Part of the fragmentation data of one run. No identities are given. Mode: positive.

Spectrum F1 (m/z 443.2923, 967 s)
133.105	4
140.010	4
195.169	4
209.164	5
213.763	5
225.119	12
226.186	5
239.145	4
264.047	4
283.111	6
288.870	5
296.998	5
298.898	6
335.380	4
360.106	4
372.651	5
385.336	5
391.065	5
401.314	4
411.320	4
437.376	4
440.199	5
440.308	4
440.395	5
441.299	13
441.342	5
441.770	4
443.296	100

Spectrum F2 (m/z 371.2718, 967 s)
98.989	7
111.110	10
163.969	6
167.106	9
186.191	7
233.005	8
258.120	6
301.218	7
313.215	6
316.878	7
319.370	8
330.184	6
352.296	9
354.938	7
368.417	7
369.113	7
369.235	5
369.270	8
369.369	6
371.277	100

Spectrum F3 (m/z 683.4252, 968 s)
45.947	2
127.035	3
184.075	4
185.076	2
199.095	2
226.953	2
245.150	2
272.033	2
280.092	2
300.234	2
329.266	2
358.005	2
367.203	2
391.305	2
417.754	3
453.315	2
468.177	2
484.725	2
486.119	2
520.428	3
547.185	2
553.273	2
604.661	3
613.182	2
624.724	3
643.211	2
653.483	2
683.433	100

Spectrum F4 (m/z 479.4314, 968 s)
138.127	9
155.009	8
176.040	9
182.050	9
184.889	8
197.173	8
217.099	8
225.136	13
252.782	7
282.127	7
313.038	8
318.328	7
340.226	8
341.308	24
342.307	8
351.307	8
354.200	8
360.128	7
381.687	9
382.096	8
421.365	15
427.830	8
459.440	8
461.426	47
462.431	34
464.295	8
477.425	8
479.438	100

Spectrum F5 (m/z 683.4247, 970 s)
173.079	4
179.100	3
184.070	3
184.105	3
220.969	3
243.946	3
271.161	4
307.248	4
312.208	3
312.285	2
317.292	3
377.751	3
480.322	3
485.707	3
522.414	3
587.455	4
610.282	3
613.359	3
613.404	3
627.249	3
639.353	2
652.756	3
660.324	2
666.475	3
679.476	2
681.553	3
683.435	100

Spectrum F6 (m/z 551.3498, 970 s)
117.957	8
132.836	13
169.083	8
171.061	8
199.103	8
199.168	7
217.069	7
217.122	7
270.021	7
303.139	5
337.245	8
353.268	8
399.112	9
442.435	8
444.203	8
452.336	7
486.290	8
511.328	7
513.355	8
515.477	8
523.543	9
524.851	8
536.976	7
548.363	7
548.559	8
549.412	7
549.464	9
551.352	100

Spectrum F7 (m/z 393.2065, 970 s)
65.936	9
129.984	9
133.034	7
164.809	8
191.026	8
197.987	9
255.205	11
265.160	7
267.115	7
268.871	12
274.019	8
313.179	7
323.978	8
351.848	7
355.264	8
389.359	8
390.341	7
391.332	16
393.208	100

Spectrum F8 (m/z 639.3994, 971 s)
131.083	1
133.112	1
142.061	1
147.109	1
154.089	1
181.160	2
183.099	1
225.782	1
243.117	1
265.958	2
274.738	2
315.197	1
360.151	2
363.209	1
365.200	1
391.187	3
400.979	1
437.775	1
510.680	1
531.103	1
544.511	1
554.415	1
564.882	1
636.456	1
637.067	1
637.213	2
637.408	2
639.407	100

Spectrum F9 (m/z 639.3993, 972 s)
112.117	2
144.982	2
149.027	2
155.071	1
183.107	1
191.026	1
193.047	2
199.087	2
215.086	3
217.099	2
317.133	1
360.321	1
365.196	2
375.167	1
411.347	1
425.076	2
436.302	1
448.299	1
466.800	1
471.249	2
500.749	1
526.233	1
547.133	1
569.756	1
571.344	2
581.335	2
624.635	2
639.408	100

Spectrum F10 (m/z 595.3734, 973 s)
126.061	56
129.053	58
144.068	71
171.069	66
184.892	100
200.107	73
202.077	62
218.041	64
316.184	56
321.704	68
329.002	66
346.789	66
347.163	59
373.219	88
379.257	62
392.314	67
411.218	60
442.854	67
472.338	70
496.961	56
503.183	64
509.277	59
510.275	71
511.018	62
512.612	73
544.873	63
549.506	71
565.251	58

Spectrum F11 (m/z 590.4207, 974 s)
129.991	79
135.112	53
149.058	58
163.114	55
167.106	52
214.109	60
217.099	52
221.135	60
247.207	100
255.173	53
262.206	53
274.992	52
280.162	71
309.131	65
309.247	52
313.214	61
317.260	58
320.865	64
352.173	74
364.139	64
414.060	56
421.342	56
439.280	55
491.232	62
492.340	60
573.401	57
588.439	57
590.424	99

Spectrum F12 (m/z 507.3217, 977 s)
126.131	48
142.064	44
144.035	56
149.134	59
169.083	43
171.062	39
177.058	44
216.050	40
217.043	43
227.127	38
252.026	39
337.267	40
358.367	52
375.260	44
381.190	38
385.156	40
390.329	41
402.698	43
421.223	46
422.229	43
429.487	57
435.222	42
437.183	44
457.388	41
461.261	45
469.333	100
470.327	58
489.394	37

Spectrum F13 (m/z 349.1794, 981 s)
123.093	4
125.093	3
150.087	4
165.102	4
166.140	3
192.105	5
193.083	5
194.114	11
204.114	5
210.105	4
230.804	3
234.194	4
236.138	5
239.145	4
279.219	3
306.243	3
310.259	3
330.306	3
346.366	4
349.181	100

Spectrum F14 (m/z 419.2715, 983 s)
127.143	4
149.019	3
164.829	3
165.115	4
171.063	4
185.098	3
192.078	4
199.092	5
208.083	3
213.856	3
230.064	4
251.158	4
270.312	4
289.120	3
290.157	3
291.219	4
293.145	4
319.213	4
327.913	4
330.249	4
337.672	4
349.407	3
351.340	4
375.850	3
378.684	5
417.108	5
417.293	3
419.274	100

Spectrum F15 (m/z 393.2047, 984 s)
123.047	12
129.074	8
136.970	7
164.081	9
175.143	8
226.064	8
237.170	10
241.147	7
254.154	10
257.710	9
260.148	10
261.148	7
270.744	7
297.238	10
300.065	10
302.930	10
309.180	8
319.306	8
391.292	7
391.323	10
393.208	100

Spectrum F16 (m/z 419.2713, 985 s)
87.085	4
142.000	5
147.116	3
149.051	4
153.075	4
162.048	3
170.907	4
171.071	3
181.973	3
200.028	3
230.904	4
267.190	3
270.820	3
291.348	3
293.129	3
311.969	3
316.148	3
328.829	3
333.171	3
347.197	4
349.187	3
350.267	3
373.823	3
375.202	4
417.270	4
417.302	4
417.766	3
419.275	100

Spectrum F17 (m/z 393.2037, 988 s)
105.019	8
105.066	8
133.066	9
147.077	8
149.022	10
168.914	7
172.114	8
184.986	7
195.141	7
211.068	10
234.157	8
284.932	9
293.172	9
297.220	9
313.707	9
321.236	8
345.163	18
345.848	8
350.177	8
363.190	10
375.298	7
378.292	9
386.023	10
391.171	12
391.209	15
391.277	13
391.328	22
393.209	100

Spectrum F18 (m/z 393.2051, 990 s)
102.947	6
123.120	5
149.019	5
165.054	5
170.016	5
184.110	5
240.153	5
241.042	5
250.140	5
298.172	5
303.228	5
309.246	5
316.123	6
345.178	12
345.252	5
350.181	5
357.135	5
363.182	6
372.750	7
374.264	5
377.287	6
390.223	5
391.091	5
391.143	5
391.209	5
391.263	7
391.314	8
393.210	100

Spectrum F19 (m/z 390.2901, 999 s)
172.116	64
184.895	49
280.705	39
293.216	39
321.147	36
329.235	34
333.290	36
351.228	45
388.285	40
390.286	100

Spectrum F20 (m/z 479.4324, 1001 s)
125.108	8
169.078	8
173.134	7
175.053	7
208.761	8
225.139	10
226.138	7
234.088	7
264.244	7
289.246	7
298.234	6
321.325	6
349.232	7
351.039	9
383.872	7
400.230	7
421.363	20
422.355	15
422.839	7
423.368	8
441.307	7
457.278	8
460.710	7
460.800	6
461.426	98
462.428	24
477.425	8
479.438	100

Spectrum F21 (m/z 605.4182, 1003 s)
136.114	8
173.078	6
318.201	7
353.156	8
357.196	7
374.770	6
453.349	6
469.928	7
473.325	7
507.349	6
525.448	7
555.386	10
559.846	6
564.372	7
575.094	7
602.445	5
603.400	5
603.519	6
603.580	7
605.423	100

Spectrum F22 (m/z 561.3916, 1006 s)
117.072	9
128.961	7
166.045	8
222.148	8
244.123	8
282.287	8
291.212	8
322.214	8
326.127	9
330.263	11
341.196	8
354.901	7
358.170	7
370.724	8
386.133	7
398.181	8
414.238	7
417.286	7
420.178	7
425.223	7
491.328	7
513.305	7
558.434	8
559.119	7
559.378	12
559.488	7
559.850	9
561.397	100

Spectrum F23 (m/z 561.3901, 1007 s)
173.079	11
174.114	11
177.156	8
199.092	10
222.092	11
238.143	9
276.185	8
377.878	10
413.263	9
415.357	8
427.191	8
429.309	8
443.981	13
447.321	10
475.271	8
485.974	8
494.152	10
497.347	9
521.923	8
527.365	9
551.443	10
559.314	9
559.386	16
561.393	100

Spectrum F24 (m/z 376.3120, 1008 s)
125.132	89
133.093	79
163.114	64
170.959	67
179.172	61
187.134	66
195.085	74
226.950	64
245.232	85
250.168	64
258.942	61
283.875	67
291.895	69
307.272	62
309.212	67
310.196	67
311.206	57
311.241	62
313.366	69
317.197	74
329.317	100
330.248	51
338.192	66
341.226	95
358.293	56

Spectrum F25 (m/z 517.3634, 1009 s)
167.065	38
170.112	40
175.030	42
227.160	41
228.985	59
251.120	38
267.265	55
281.052	100
283.037	36
335.263	40
415.155	46
473.321	42
476.422	39
479.189	40
488.158	35
493.202	35
497.232	45
501.346	52
515.398	38
515.514	36

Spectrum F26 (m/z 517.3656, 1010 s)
173.071	5
226.126	6
255.176	5
258.932	6
281.044	4
281.900	6
293.332	7
300.921	6
311.003	5
323.209	5
339.229	5
354.226	6
359.203	5
373.269	5
381.205	5
383.895	6
413.247	5
456.818	5
462.724	4
479.869	5
486.132	6
514.418	5
515.343	6
517.370	100

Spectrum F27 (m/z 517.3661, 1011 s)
73.059	6
173.076	6
175.947	5
187.031	4
202.930	6
219.133	5
261.221	8
303.180	6
314.939	5
320.912	6
320.976	5
335.254	5
352.315	5
364.998	6
384.367	4
408.989	5
430.369	8
455.113	7
457.247	6
461.415	7
462.335	5
473.658	5
493.250	5
502.438	5
515.215	6
517.369	100

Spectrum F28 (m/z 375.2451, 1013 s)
145.018	7
188.143	8
218.085	8
222.953	9
232.977	8
233.014	7
249.917	6
250.316	8
262.203	10
280.965	7
304.932	10
305.153	8
309.205	14
310.211	9
314.921	7
329.248	7
329.287	7
336.908	8
359.018	8
373.164	9
373.286	11
375.248	100

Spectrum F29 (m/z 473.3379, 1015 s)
74.009	28
151.114	38
158.964	28
165.059	34
171.079	32
187.979	31
212.966	27
233.193	28
246.989	29
250.171	29
274.996	34
275.173	31
277.934	27
317.292	34
338.704	28
349.730	36
357.334	39
389.023	100
390.012	28
391.014	27
407.043	34
415.284	27
437.346	30
438.254	45
448.040	32
470.371	28
471.032	31
471.335	38

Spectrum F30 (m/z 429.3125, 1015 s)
109.102	3
110.988	3
137.097	3
145.059	3
149.024	3
161.939	3
165.067	3
197.100	4
203.139	3
219.991	3
238.960	3
239.185	3
240.967	3
285.214	3
311.294	6
312.299	3
325.215	4
345.666	3
361.178	3
371.170	3
371.318	3
384.102	4
384.176	3
408.735	3
411.319	4
427.204	5
427.323	14
429.317	100

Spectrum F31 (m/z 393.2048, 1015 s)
211.151	8
213.165	7
222.765	9
224.206	8
227.166	9
230.952	6
289.215	6
297.176	8
297.227	7
329.251	9
336.291	8
337.859	7
375.304	7
382.278	8
389.881	9
390.293	7
391.193	11
391.294	10
393.208	100

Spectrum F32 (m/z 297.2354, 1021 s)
97.042	2
104.984	2
124.142	2
129.996	1
158.966	2
165.018	1
165.058	4
171.102	1
181.154	1
204.145	2
209.936	1
213.216	1
215.153	2
225.119	1
229.982	1
230.889	1
231.110	2
235.246	2
239.157	1
239.237	1
244.991	3
246.152	2
255.742	1
257.243	2
265.176	2
281.248	2
293.097	2
297.238	100

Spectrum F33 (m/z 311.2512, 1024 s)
162.809	4
175.003	5
195.013	4
237.215	6
239.032	5
251.107	5
256.019	6
273.103	6
275.090	4
281.008	4
281.949	4
285.823	7
291.137	7
291.874	5
293.249	6
298.023	5
300.282	6
307.175	5
309.124	6
309.203	45
311.254	100

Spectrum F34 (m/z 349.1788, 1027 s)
49.076	4
69.884	4
121.046	3
123.016	4
135.879	3
169.979	3
179.146	3
206.035	4
212.035	4
224.194	4
238.973	4
240.291	3
280.072	3
291.858	3
306.038	3
306.251	3
309.219	5
313.278	4
334.178	3
335.077	3
340.135	4
342.120	4
346.652	4
347.252	3
349.182	100

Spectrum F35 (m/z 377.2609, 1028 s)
98.941	3
105.070	3
125.130	5
143.086	4
173.128	4
195.121	4
196.037	4
197.830	4
225.166	3
227.169	4
227.883	4
238.161	4
252.180	4
253.201	6
256.211	4
269.220	4
269.334	5
296.110	4
297.258	4
307.237	3
329.363	3
336.288	4
339.151	4
351.325	4
373.215	4
375.238	4
375.306	5
377.265	100

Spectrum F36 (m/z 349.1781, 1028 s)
52.906	3
99.940	3
105.068	3
141.126	3
160.050	3
165.141	3
185.127	3
191.105	3
228.250	3
253.976	3
289.103	3
308.264	3
311.181	3
329.107	3
335.290	3
347.133	3
347.182	3
349.182	100

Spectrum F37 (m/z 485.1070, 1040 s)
138.183	2
239.814	2
267.229	2
271.183	2
280.895	2
315.975	2
348.288	2
357.365	2
358.834	2
364.014	2
383.050	2
385.158	2
390.931	2
408.402	2
409.380	2
414.733	2
418.027	2
428.950	2
434.384	2
438.425	2
441.298	2
482.144	3
482.289	4
482.443	2
482.794	2
483.299	5
483.336	2
485.113	100

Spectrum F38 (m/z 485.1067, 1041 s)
129.983	1
142.180	1
151.149	1
213.033	1
225.119	1
226.950	1
241.744	1
299.256	1
309.289	1
313.273	2
339.339	1
349.076	1
383.716	1
410.666	1
441.292	1
445.980	1
447.701	1
448.135	1
449.754	1
466.379	1
467.145	1
467.351	1
482.273	2
482.460	1
482.796	1
483.325	2
483.534	1
485.113	100

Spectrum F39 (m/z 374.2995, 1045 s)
83.872	24
106.072	20
125.129	21
158.969	21
190.160	25
207.979	21
263.238	18
275.193	21
288.075	23
295.052	19
300.803	24
320.755	19
324.132	17
333.185	21
338.715	22
360.804	17
372.156	23
372.291	15
374.301	100

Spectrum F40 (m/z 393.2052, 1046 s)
131.980	7
146.103	8
159.107	6
209.855	7
218.761	8
227.046	8
250.111	6
318.293	7
323.147	7
323.200	10
346.074	7
356.000	6
391.267	9
391.324	9
393.207	100

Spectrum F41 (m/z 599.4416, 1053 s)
131.975	5
133.061	6
221.150	6
254.986	7
260.896	5
349.180	5
350.170	5
351.151	5
362.941	5
369.147	6
373.347	5
418.243	5
438.401	6
461.997	7
543.309	6
558.111	5
575.233	5
593.758	5
597.401	5
597.504	5
599.449	100

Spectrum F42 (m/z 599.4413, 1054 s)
105.066	1
151.058	1
173.074	1
217.098	1
229.853	1
298.145	2
311.259	1
319.132	1
349.181	1
366.053	1
370.192	2
375.303	1
419.017	1
423.277	1
462.263	1
465.091	2
465.229	1
482.766	1
483.779	1
533.008	1
534.659	1
551.285	1
554.566	1
555.682	1
591.520	1
597.311	1
597.424	2
599.448	100

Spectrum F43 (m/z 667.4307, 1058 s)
103.013	4
104.993	4
205.125	5
221.141	7
298.908	4
311.308	4
329.848	4
340.348	5
414.462	4
425.901	5
435.027	5
449.336	4
466.225	4
489.742	5
495.148	6
520.619	4
565.172	4
599.448	100
600.451	34
601.450	14
602.471	7
621.427	10
622.435	13
623.450	5
624.429	5
664.446	4
665.290	4
667.438	12

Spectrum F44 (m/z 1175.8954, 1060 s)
598.954	2
599.448	100
600.454	42
601.457	14
602.459	2

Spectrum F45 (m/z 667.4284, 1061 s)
147.002	4
157.100	4
173.087	5
207.025	4
234.837	7
249.156	5
283.131	5
287.114	5
314.269	4
339.346	5
362.311	5
430.898	4
437.383	5
496.243	5
530.287	5
589.062	5
599.451	100
599.521	9
600.453	37
601.458	7
602.461	7
621.427	12
622.433	8
663.455	5
664.425	5
665.413	4
665.458	6
665.597	5

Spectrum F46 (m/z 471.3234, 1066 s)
145.064	8
165.087	8
173.068	9
242.952	10
339.174	7
351.210	8
361.043	8
423.317	9
451.292	10
453.239	8
453.351	8
468.323	7
469.273	8
469.324	20
469.364	21
471.325	100

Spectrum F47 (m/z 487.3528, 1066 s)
114.143	41
165.136	41
173.079	58
235.142	42
237.140	50
270.967	49
282.947	40
294.947	43
313.232	48
323.198	100
333.843	58
348.195	53
354.328	40
354.654	66
357.371	34
400.154	40
400.799	44
447.280	41
450.337	47
484.414	43
485.119	45
485.233	48
485.347	44

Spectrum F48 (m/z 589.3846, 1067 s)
52.952	70
57.997	51
128.979	52
163.921	39
173.079	100
214.815	48
226.950	37
228.958	49
262.129	48
263.087	43
272.864	47
295.227	58
303.266	37
309.208	38
339.277	44
355.078	36
359.042	40
459.331	36
487.420	46
488.734	57
524.414	45
524.806	40
545.171	40
555.344	41
571.450	44
586.602	47
587.422	58
587.535	61

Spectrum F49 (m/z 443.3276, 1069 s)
68.907	6
121.099	6
135.110	5
154.032	5
163.104	6
166.012	6
170.031	5
179.172	5
195.135	6
205.193	6
220.963	5
226.947	5
228.184	5
229.117	6
238.908	8
278.083	7
302.189	5
314.357	5
338.075	5
339.232	5
400.437	5
401.218	5
426.281	7
427.303	5
441.247	5
441.334	7
441.435	7
443.333	100

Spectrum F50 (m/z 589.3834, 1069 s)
165.085	59
173.074	59
217.096	61
226.944	61
227.169	64
252.877	86
261.121	59
286.133	67
290.228	64
293.192	58
473.840	61
478.967	64
510.010	84
515.428	66
516.707	67
543.264	72
543.408	67
545.389	58
553.352	64
555.372	72
555.841	66
556.348	72
569.438	58
571.781	59
581.479	83
585.243	66
587.410	100
587.446	61

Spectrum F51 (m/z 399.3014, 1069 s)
118.078	70
129.975	63
172.020	63
183.129	71
203.083	64
209.083	79
216.964	77
275.213	100
288.721	88
299.283	73
301.142	75
339.137	75
357.011	64
358.152	71
379.323	70
383.303	80
397.174	95
397.305	77
397.769	64

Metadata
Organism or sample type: Peltigera hymenina (lichen)
Mass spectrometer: maXis
Run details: method: UHPLC C18, Maxis Q-TOF, positive ESI; extract: 50:50 acetonitrile/water; material: lichen surface scrape
Study: Peltigera sp Lichen Average Surface Scrape
